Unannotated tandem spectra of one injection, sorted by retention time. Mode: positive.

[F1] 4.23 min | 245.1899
60.082:4 104.109:100

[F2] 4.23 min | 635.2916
104.109:76 132.090:4 136.098:4 137.041:4 149.113:4 156.137:4 176.007:4 226.980:4 250.861:4 253.859:4 269.888:4 279.820:4 302.314:4 315.356:4 317.982:4 326.767:4 327.334:4 336.776:4 346.384:4 421.821:4 438.075:4 444.171:4 445.095:4 450.063:4 455.461:4 470.200:11 476.397:4 480.227:4 482.243:4 486.168:4 487.188:4 498.325:4 504.186:100 509.242:4 605.296:7 605.801:7

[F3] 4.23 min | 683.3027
113.009:18 166.984:9 173.118:9 176.076:18 180.085:9 184.974:9 188.890:9 195.910:9 196.087:9 198.072:9 206.892:9 210.068:9 235.918:9 264.835:9 341.832:9 345.971:9 353.897:9 362.143:9 362.680:9 365.222:9 366.195:9 368.857:9 373.960:9 380.793:9 485.022:9 487.197:9 492.216:9 493.368:9 493.705:9 498.337:9 504.183:27 507.315:9 526.282:18 527.683:9 548.609:18 623.279:100

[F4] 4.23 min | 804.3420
140.071:4 144.024:2 176.076:4 180.161:2 189.114:2 211.752:2 218.766:2 284.834:2 285.707:2 328.202:2 334.174:2 382.657:2 422.384:2 424.186:2 510.517:2 513.099:2 534.419:2 535.391:2 544.210:2 549.096:2 552.662:2 577.428:4 581.460:4 598.191:2 622.662:2 623.300:2 627.092:2 632.046:2 643.218:2 644.509:2 683.309:6 708.133:2 739.238:4 774.297:4 774.775:4 804.343:100

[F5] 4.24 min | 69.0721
41.040:100 45.031:43 52.063:43 53.015:50 53.997:43 55.996:43 56.209:43 57.293:43 57.483:43 57.752:43 58.700:43 59.034:43 59.232:43 59.496:43 60.460:43 61.090:43 61.502:43 61.789:43 62.771:50 63.048:43 63.580:43 63.958:43 64.322:43 64.615:43 65.149:43 66.576:50

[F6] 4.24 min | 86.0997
41.041:40 42.035:65 43.041:4 44.050:100 56.051:98 57.058:64 58.066:4 69.071:5 70.067:28

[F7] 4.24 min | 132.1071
41.040:54 43.055:3 44.051:100 45.034:4 56.051:8 57.060:14 58.066:5 69.073:64 86.099:65

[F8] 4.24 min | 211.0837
41.041:3 44.050:9 56.049:8 56.966:29 58.067:12 67.055:3 69.073:92 83.979:6 86.099:100 108.015:3 122.036:3 124.045:4 140.041:3 170.058:3

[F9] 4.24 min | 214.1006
41.040:14 44.053:7 45.036:7 56.966:7 58.065:7 67.903:6 69.073:39 78.011:7 83.000:100 84.084:7 86.099:93 97.066:14 98.975:7 100.027:14 101.008:20 108.027:7 111.007:93 112.982:7 123.008:14 124.108:7 126.060:7 127.030:7 135.070:14 135.846:7 139.113:7 140.060:7 141.043:7 152.038:7 154.032:6 155.033:6 155.178:6 168.094:52 179.065:7 186.102:14 196.089:7 211.946:14

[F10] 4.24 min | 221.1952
60.083:4 104.111:100

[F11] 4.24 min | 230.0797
56.966:5 60.082:4 98.977:45 104.109:100

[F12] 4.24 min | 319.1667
54.988:17 56.966:25 71.960:8 72.957:8 83.979:8 86.101:8 88.112:8 98.979:100 99.971:8 102.941:8 108.015:17 108.996:8 113.083:8 115.027:8 120.086:8 125.033:25 140.043:17 142.022:17 143.034:8 144.031:8 144.847:8 146.924:8 148.995:8 153.027:25 154.072:8 155.028:8 159.041:8 159.994:8 169.035:8 170.054:70 171.029:17 217.048:17 219.084:17 221.025:25 301.154:25 319.165:17

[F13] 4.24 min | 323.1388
47.005:16 49.027:16 51.969:18 86.099:73 98.980:55 104.111:55 118.092:36 120.086:18 132.103:36 154.046:18 157.053:18 162.068:55 170.060:18 172.049:36 174.990:18 176.014:36 179.057:18 180.078:18 181.060:18 184.085:18 191.046:18 192.877:18 202.105:18 217.230:18 222.012:18 225.027:36 226.142:18 228.054:18 240.992:100 245.091:16 247.129:16 257.028:36 259.013:18 268.252:18 287.129:18 323.142:55

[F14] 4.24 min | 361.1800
56.966:6 72.963:5 83.982:3 98.977:76 108.013:3 116.006:5 124.045:4 140.043:3 152.041:3 153.024:16 170.056:100 171.038:4 188.070:16 212.069:3 213.050:3 230.079:50 248.091:3 255.153:4 283.145:5 284.127:12 301.152:88 319.163:9 320.130:21

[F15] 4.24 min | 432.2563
56.968:3 83.976:2 86.101:5 98.977:3 116.004:2 132.106:5 153.032:3 170.053:18 188.063:3 212.073:2 230.084:5 248.077:2 273.156:2 283.147:3 284.130:4 300.238:3 301.154:100 319.163:12 320.130:2 337.124:4

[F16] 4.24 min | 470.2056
170.053:1 254.005:1 256.031:1 301.152:4 328.054:1 337.127:1 339.119:2 357.116:2 412.125:1 413.661:1 470.200:100

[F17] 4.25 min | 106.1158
41.041:15 42.036:6 43.004:7 44.052:22 45.060:30 46.038:15 47.041:75 47.924:6 52.032:6 53.084:6 56.967:15 57.073:6 58.069:48 59.071:22 59.889:6 60.084:100 61.088:37 62.093:15 63.916:6 64.974:7 66.884:6 68.943:7 71.954:6 76.875:6 78.084:6 80.073:6 81.009:7 84.867:6 87.000:6 88.102:6 90.902:6 98.989:6 100.111:6 100.983:7 103.128:7 106.119:22

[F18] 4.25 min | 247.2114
60.082:5 70.067:2 104.108:100 105.996:2 118.094:2 170.049:2

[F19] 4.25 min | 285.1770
56.970:8 69.070:15 83.974:8 86.100:38 93.059:15 103.040:8 104.109:51 108.008:8 110.079:15 113.010:8 118.091:8 124.048:8 126.080:8 136.026:8 137.051:15 143.060:8 152.066:38 153.069:38 154.072:38 155.058:8 156.020:8 165.056:8 170.055:100 170.934:15 172.091:15 179.061:8 182.086:8 186.085:15 186.889:8 188.061:8 195.965:8 198.107:8 214.995:15 239.174:15 257.184:15 267.162:15

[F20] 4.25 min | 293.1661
56.968:19 65.955:2 67.968:2 69.073:2 72.962:8 83.979:6 86.101:11 97.994:4 98.975:4 100.959:2 104.109:6 108.021:4 108.991:2 111.014:4 124.050:6 128.016:2 132.119:2 133.928:2 138.023:4 138.875:2 140.045:17 142.058:4 152.043:6 159.009:2 162.067:8 168.054:2 170.056:100 170.805:2 171.079:4 188.067:19 206.075:4 210.040:4 211.080:4 238.019:4 252.058:4 285.178:4

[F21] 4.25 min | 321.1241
56.967:6 69.074:12 72.962:6 86.099:56 98.978:6 106.118:6 108.019:12 132.109:6 140.043:6 144.977:6 153.034:6 155.191:6 156.113:6 162.072:6 170.058:100 172.025:6 173.038:6 174.029:6 179.061:18 181.053:6 185.063:6 188.067:6 189.001:6 189.993:12 196.008:6 202.011:6 203.063:6 204.034:6 205.029:6 208.028:6 219.051:6 223.027:12 230.073:6 234.010:6 250.045:12 256.032:12

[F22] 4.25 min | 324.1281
67.961:5 86.100:10 98.980:16 136.937:5 145.999:5 147.015:5 148.005:5 158.969:5 170.056:10 176.031:5 187.120:5 188.069:5 190.098:5 192.961:5 194.036:10 201.830:5 204.046:21 204.217:4 204.834:4 206.034:4 206.147:4 209.838:4 210.847:4 212.999:4 214.956:4 222.038:100 223.061:5 242.006:10 250.950:5 251.084:5 253.175:5 254.007:5 279.125:5 300.857:5 310.219:5 316.343:5

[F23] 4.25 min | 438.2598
124.879:6 143.935:6 154.133:6 173.068:12 174.031:6 175.100:6 191.095:6 192.202:6 193.895:12 196.195:6 200.065:6 204.026:6 205.234:6 208.040:6 209.116:6 230.077:12 232.024:6 234.081:6 237.787:6 245.065:6 245.973:6 251.998:6 258.075:45 307.159:100 312.137:12 313.136:6 315.111:6 318.055:6 318.368:6 321.145:6 322.105:6 323.198:6 325.174:17 329.094:12 333.206:6 335.146:6

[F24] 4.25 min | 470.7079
166.029:11 171.174:11 183.814:11 193.037:11 204.938:11 212.167:11 214.250:11 214.919:11 218.095:11 221.228:11 226.005:11 228.029:11 231.080:11 235.293:11 242.017:11 243.988:11 244.155:11 254.018:22 307.179:22 322.653:22 339.107:34 340.086:22 357.109:56 358.113:22 362.285:22 363.131:22 378.862:11 384.091:34 389.159:11 393.162:11 395.288:11 411.159:100 413.116:22 413.659:34 414.499:22 452.318:22

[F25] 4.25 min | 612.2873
68.057:19 140.073:19 175.083:9 180.956:9 186.200:9 186.918:9 187.880:9 201.247:9 209.191:9 211.774:9 221.092:19 222.094:19 238.961:9 251.966:9 260.851:9 265.016:9 273.723:9 278.112:9 281.078:9 323.284:19 355.085:46 356.087:28 357.082:37 411.161:19 462.211:19 470.197:37 470.713:28 471.210:28 499.060:9 500.568:9 506.120:9 508.551:9 512.199:19 517.231:19 552.213:37 612.284:100

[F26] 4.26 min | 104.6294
42.037:4 43.019:3 44.051:60 45.036:34 46.040:34 58.066:42 59.072:62 60.082:74 61.086:100

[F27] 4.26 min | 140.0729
54.986:58 56.966:9 58.067:100 59.074:9 71.953:26 96.082:3 98.976:87 118.089:9

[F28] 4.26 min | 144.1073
41.041:13 42.033:13 43.956:27 45.942:12 46.076:12 52.930:13 54.992:27 55.956:13 58.068:54 58.981:40 61.926:12 62.929:12 64.884:12 68.075:12 68.973:12 70.040:12 71.952:40 75.946:40 81.072:27 84.086:54 96.081:13 97.969:40 98.978:100 102.971:54 105.087:12 106.985:12 108.090:12 111.111:12 115.057:13 116.054:12 116.990:13 118.063:12 119.924:12 122.869:12 128.112:13 144.107:54

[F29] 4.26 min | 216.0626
44.946:4 56.968:4 58.070:13 59.074:4 69.069:9 81.029:4 84.995:9 86.101:13 97.968:4 98.978:100 99.099:4 100.077:9 111.014:4 113.009:4 118.089:13 128.988:4 140.042:9 142.024:9 143.090:4 147.020:4 148.085:4 148.863:4 149.154:4 149.948:4 151.807:4 152.043:4 156.009:4 156.897:4 157.050:9 158.063:4 160.119:4 161.909:4 162.061:4 170.051:4 172.073:26 173.009:4

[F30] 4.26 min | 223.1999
60.083:7 61.086:4 70.033:3 98.979:21 99.983:13 104.111:100 105.111:55 106.115:43 134.032:3 136.080:3 149.026:3

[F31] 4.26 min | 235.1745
56.965:3 58.070:3 59.077:3 104.109:4 105.114:3 118.089:100 170.051:3

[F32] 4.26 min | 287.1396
59.072:13 72.083:13 74.097:13 82.884:13 82.995:13 83.980:13 86.099:13 93.007:13 98.979:26 104.109:39 115.066:13 118.089:100 126.020:13 132.096:13 154.940:13 155.045:13 156.036:52 158.056:13 170.051:26 172.073:26 172.953:26 174.051:26 179.061:26 184.064:13 198.070:13 198.965:26 199.066:13 200.051:13 205.049:13 227.124:13 227.900:13 237.205:13 241.128:26 247.974:13 262.053:26 269.123:13

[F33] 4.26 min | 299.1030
55.981:4 83.975:4 98.975:4 128.005:100 137.992:4 146.018:4 152.043:2 156.002:10 158.017:6 165.003:2 172.948:2 183.997:11 186.049:5 200.065:70 210.052:18 218.079:2 228.063:4 240.062:25 258.075:75 276.084:7

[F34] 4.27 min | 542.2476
51.914:2 74.934:2 82.922:2 128.003:9 137.992:2 156.006:5 156.823:2 163.018:2 171.003:2 183.995:2 191.815:2 200.061:7 210.056:5 228.048:2 233.759:2 240.064:2 257.725:2 258.075:9 276.088:2 281.195:2 302.673:2 333.756:2 336.124:2 360.716:2 363.136:2 367.776:2 386.000:2 394.090:2 409.817:2 410.663:2 411.141:100 412.011:2 422.463:2 429.171:5 433.523:2 454.658:2

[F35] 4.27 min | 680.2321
105.894:8 112.086:8 132.080:8 140.071:16 176.070:8 229.809:8 233.825:8 305.023:8 346.311:8 363.115:8 411.156:25 429.165:8 489.235:16 497.128:8 498.112:7 501.499:7 503.354:7 504.171:7 505.194:7 505.479:7 507.300:7 508.082:7 508.320:7 511.694:7 512.571:8 513.523:8 514.224:7 514.756:7 515.146:100 542.209:8 549.169:8 607.411:16 620.151:8 624.200:8 663.500:8 676.724:8

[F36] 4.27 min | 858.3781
48.072:9 70.096:9 125.006:9 179.948:9 205.853:9 266.776:9 315.019:9 359.993:9 391.764:9 393.329:9 399.097:9 497.099:9 515.133:9 539.624:9 578.672:9 583.415:9 584.175:9 607.072:9 614.219:9 632.931:9 651.256:9 680.220:9 687.740:9 696.651:9 697.163:9 699.677:9 708.511:9 727.278:100 727.608:9 730.165:9 741.679:9 746.982:9 752.885:9 760.187:9 761.695:9 792.716:18

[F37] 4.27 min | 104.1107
44.052:30 45.037:30 58.068:68 59.076:7 60.084:100 104.111:9

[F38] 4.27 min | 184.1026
44.051:9 45.034:8 58.067:91 59.076:4 60.083:100 71.077:2 82.999:33 86.098:3 101.011:14 104.108:28 111.005:11 124.080:5

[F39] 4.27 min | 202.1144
43.019:6 45.033:6 56.986:6 58.069:3 58.983:3 67.060:6 69.070:6 70.031:10 71.057:3 73.033:3 77.037:3 78.037:3 79.005:3 82.999:10 84.003:3 84.912:6 85.067:6 91.057:19 95.056:3 96.085:6 98.028:10 98.978:6 100.979:6 101.953:3 102.974:6 104.052:6 111.007:6 112.077:3 113.064:6 115.011:6 118.068:68 119.078:100 124.080:6 139.012:6 142.093:10 156.041:70

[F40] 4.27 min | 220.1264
41.041:6 43.018:31 45.035:6 55.055:3 56.016:5 57.071:15 59.050:15 67.055:23 69.072:13 70.029:24 72.046:53 73.029:9 74.024:6 81.073:2 83.051:4 85.067:34 86.099:2 90.058:100 95.052:22 96.084:7 98.026:55 99.081:2 100.042:2 103.078:11 112.076:3 113.063:9 116.038:5 124.080:51 142.091:16 184.102:6 202.117:5

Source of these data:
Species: Homo sapiens
Acquired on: ABI Sciex 6600 TripleTOF
Sample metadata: strain: MCF-7; genotype: YEATS6 knockdown; material: breast cancer cells; chromatography: Reversed phase; ACQUITY UPLC BEH Amide (100 x 2.1mm,1.7um); sample source: MCF-7 cell
Dataset: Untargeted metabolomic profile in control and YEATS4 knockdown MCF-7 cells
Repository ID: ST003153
